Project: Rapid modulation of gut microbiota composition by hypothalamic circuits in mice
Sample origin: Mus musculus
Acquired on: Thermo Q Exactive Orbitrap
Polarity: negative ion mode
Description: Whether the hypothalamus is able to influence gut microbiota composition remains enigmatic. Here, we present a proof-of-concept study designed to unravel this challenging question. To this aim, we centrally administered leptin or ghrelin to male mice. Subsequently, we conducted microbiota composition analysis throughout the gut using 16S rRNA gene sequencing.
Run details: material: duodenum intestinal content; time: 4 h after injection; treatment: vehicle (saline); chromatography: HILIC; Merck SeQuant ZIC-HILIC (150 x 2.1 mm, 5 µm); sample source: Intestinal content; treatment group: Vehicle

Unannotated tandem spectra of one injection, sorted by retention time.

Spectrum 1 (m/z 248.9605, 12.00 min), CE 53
strong (>30%): 68.002 68.096 114.936 175.061

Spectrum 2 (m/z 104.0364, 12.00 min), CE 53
strong (>30%): 72.009 74.025 104.037

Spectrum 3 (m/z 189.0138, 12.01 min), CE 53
strong (>30%): 61.988
medium (5-30%): 97.042 145.063
weak (<5%): 58.911

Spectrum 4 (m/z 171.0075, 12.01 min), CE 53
strong (>30%): 78.959
weak (<5%): 96.971

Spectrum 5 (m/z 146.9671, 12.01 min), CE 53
strong (>30%): 61.988
medium (5-30%): 53.107 57.188 62.901 84.557 91.990 100.390 105.500

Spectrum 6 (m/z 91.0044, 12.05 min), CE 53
strong (>30%): 50.499 57.936 61.366 81.793 86.647

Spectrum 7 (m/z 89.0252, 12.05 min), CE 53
strong (>30%): 89.025
weak (<5%): 54.221 54.593 54.858 71.014 77.255 77.580

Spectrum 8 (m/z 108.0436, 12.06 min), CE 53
strong (>30%): 61.989 63.963 75.013 77.029 108.044
medium (5-30%): 67.036 91.988

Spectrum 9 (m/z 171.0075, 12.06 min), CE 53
strong (>30%): 71.014 76.970 78.959 80.964 82.068 91.992 124.989 144.036 154.949

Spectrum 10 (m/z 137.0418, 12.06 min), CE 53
strong (>30%): 74.024 92.048
medium (5-30%): 56.022 71.085 93.035 96.000 119.018

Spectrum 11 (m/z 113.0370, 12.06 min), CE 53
strong (>30%): 68.996

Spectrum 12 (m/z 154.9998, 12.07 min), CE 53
strong (>30%): 50.071 50.911 55.019 78.061 91.992 102.930 115.985

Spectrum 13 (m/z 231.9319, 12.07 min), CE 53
strong (>30%): 61.942 75.877 91.923 91.989 91.994 99.927

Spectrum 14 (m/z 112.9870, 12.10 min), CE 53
strong (>30%): 68.996
medium (5-30%): 112.987
weak (<5%): 91.992

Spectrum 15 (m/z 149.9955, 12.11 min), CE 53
strong (>30%): 56.650 69.679 89.674 91.991 105.044 107.291 117.489 149.996

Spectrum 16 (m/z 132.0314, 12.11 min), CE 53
strong (>30%): 92.026 107.037 116.009
medium (5-30%): 51.898 72.017 116.107

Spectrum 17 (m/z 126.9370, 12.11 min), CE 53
strong (>30%): 82.947 91.989 91.994

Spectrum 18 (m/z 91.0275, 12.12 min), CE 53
strong (>30%): 50.133 51.611 54.159 81.189

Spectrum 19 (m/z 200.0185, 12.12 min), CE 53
strong (>30%): 76.937 88.041 91.990 99.071 102.998 132.031

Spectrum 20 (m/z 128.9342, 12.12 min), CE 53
strong (>30%): 50.313 52.559 84.944 86.666 109.346 113.160 121.583

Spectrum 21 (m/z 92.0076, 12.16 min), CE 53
strong (>30%): 54.446 56.895 68.793 71.498 76.269 76.582 80.221 86.868

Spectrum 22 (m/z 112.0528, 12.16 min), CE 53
strong (>30%): 112.053
weak (<5%): 58.950 71.037 91.993 94.922

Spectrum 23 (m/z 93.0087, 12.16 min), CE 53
strong (>30%): 65.015 90.915 93.011

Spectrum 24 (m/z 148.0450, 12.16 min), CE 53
strong (>30%): 52.381 58.560 58.939 64.035 120.224 134.423 140.559 146.341

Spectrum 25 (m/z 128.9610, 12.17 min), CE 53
strong (>30%): 84.944 91.993 98.306
medium (5-30%): 54.120 59.041

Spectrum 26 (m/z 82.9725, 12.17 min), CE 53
strong (>30%): 60.369 69.186 71.549

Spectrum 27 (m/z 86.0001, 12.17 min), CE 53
strong (>30%): 86.000
medium (5-30%): 60.463 60.604 65.898

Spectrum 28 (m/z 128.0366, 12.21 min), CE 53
strong (>30%): 128.037
medium (5-30%): 51.119 59.546 78.792 80.046 91.992

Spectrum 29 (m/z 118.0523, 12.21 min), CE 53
strong (>30%): 72.009 74.025
medium (5-30%): 64.883 118.053

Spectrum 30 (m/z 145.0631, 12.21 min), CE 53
strong (>30%): 56.609 74.981 91.992 101.073 106.798 112.518 124.330

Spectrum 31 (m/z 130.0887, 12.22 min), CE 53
strong (>30%): 61.988
medium (5-30%): 50.795 54.798 60.419 69.265 77.536

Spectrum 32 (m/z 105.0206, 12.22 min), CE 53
strong (>30%): 59.014
medium (5-30%): 56.632 94.094

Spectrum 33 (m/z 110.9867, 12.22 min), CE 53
strong (>30%): 78.959
medium (5-30%): 62.000 91.991 105.097

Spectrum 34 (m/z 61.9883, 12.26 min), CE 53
strong (>30%): 61.988

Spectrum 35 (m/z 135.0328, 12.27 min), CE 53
strong (>30%): 65.015 92.026 135.032
medium (5-30%): 66.010 75.009 89.025 91.992 104.869

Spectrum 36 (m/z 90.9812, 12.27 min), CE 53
strong (>30%): 68.910

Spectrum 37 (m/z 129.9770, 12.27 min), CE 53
strong (>30%): 61.988
medium (5-30%): 88.041 91.991
weak (<5%): 63.892 67.085

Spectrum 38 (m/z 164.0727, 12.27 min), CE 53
strong (>30%): 53.220 70.553 72.010 82.102 105.428 108.151 118.765 123.781 145.344

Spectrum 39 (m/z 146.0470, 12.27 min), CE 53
strong (>30%): 61.997 85.003 102.057

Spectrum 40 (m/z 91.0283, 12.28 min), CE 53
strong (>30%): 51.849 67.910 74.183 74.399 86.140

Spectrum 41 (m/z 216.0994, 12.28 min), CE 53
strong (>30%): 53.334 58.313 67.601 67.757 69.372 75.457 87.907 88.041 91.989 152.551

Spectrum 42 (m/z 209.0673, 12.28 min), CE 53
strong (>30%): 75.064 87.979 91.992 143.929 144.000

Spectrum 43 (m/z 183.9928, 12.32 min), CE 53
strong (>30%): 68.996 69.999
medium (5-30%): 55.956 66.982 91.991 112.988 113.990 130.039

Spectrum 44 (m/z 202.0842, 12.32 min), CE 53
strong (>30%): 74.919 88.041 144.106
medium (5-30%): 55.005

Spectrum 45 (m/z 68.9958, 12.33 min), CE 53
strong (>30%): 54.122 62.234 67.483

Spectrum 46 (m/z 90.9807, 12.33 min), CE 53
strong (>30%): 56.514 57.151 63.314 71.269 80.441 82.905 88.411

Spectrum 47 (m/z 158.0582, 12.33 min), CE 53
strong (>30%): 61.988 112.053
medium (5-30%): 91.990 116.995 119.137 134.044 155.923

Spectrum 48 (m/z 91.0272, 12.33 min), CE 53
strong (>30%): 73.090 84.848

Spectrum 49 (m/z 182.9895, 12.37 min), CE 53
strong (>30%): 68.996
medium (5-30%): 112.987

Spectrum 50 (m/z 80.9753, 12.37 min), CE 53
strong (>30%): 55.024 74.300

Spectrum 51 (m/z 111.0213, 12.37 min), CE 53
strong (>30%): 78.960 111.022
medium (5-30%): 54.013 76.926 91.987 91.993 104.087

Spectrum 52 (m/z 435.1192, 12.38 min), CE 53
strong (>30%): 54.965 91.993 207.962 240.008 300.324

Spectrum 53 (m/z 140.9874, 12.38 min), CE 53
strong (>30%): 91.992 102.009 109.940
medium (5-30%): 56.936 67.929

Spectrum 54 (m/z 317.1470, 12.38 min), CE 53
strong (>30%): 58.028 77.888 88.041 137.854 169.829

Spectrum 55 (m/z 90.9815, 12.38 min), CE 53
strong (>30%): 55.208 66.072 68.554 68.573 74.674

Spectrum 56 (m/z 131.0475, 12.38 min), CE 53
strong (>30%): 75.516 91.991 114.021
medium (5-30%): 52.577 70.874 74.861

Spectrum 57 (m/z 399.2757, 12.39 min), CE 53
strong (>30%): 91.992 255.261 315.990
medium (5-30%): 55.961 106.105 136.975 224.018

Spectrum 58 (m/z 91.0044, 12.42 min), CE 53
strong (>30%): 51.257 74.015 88.365

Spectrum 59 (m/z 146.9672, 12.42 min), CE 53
strong (>30%): 61.988

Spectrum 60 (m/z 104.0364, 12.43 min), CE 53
strong (>30%): 72.009 74.025 104.037
medium (5-30%): 91.992
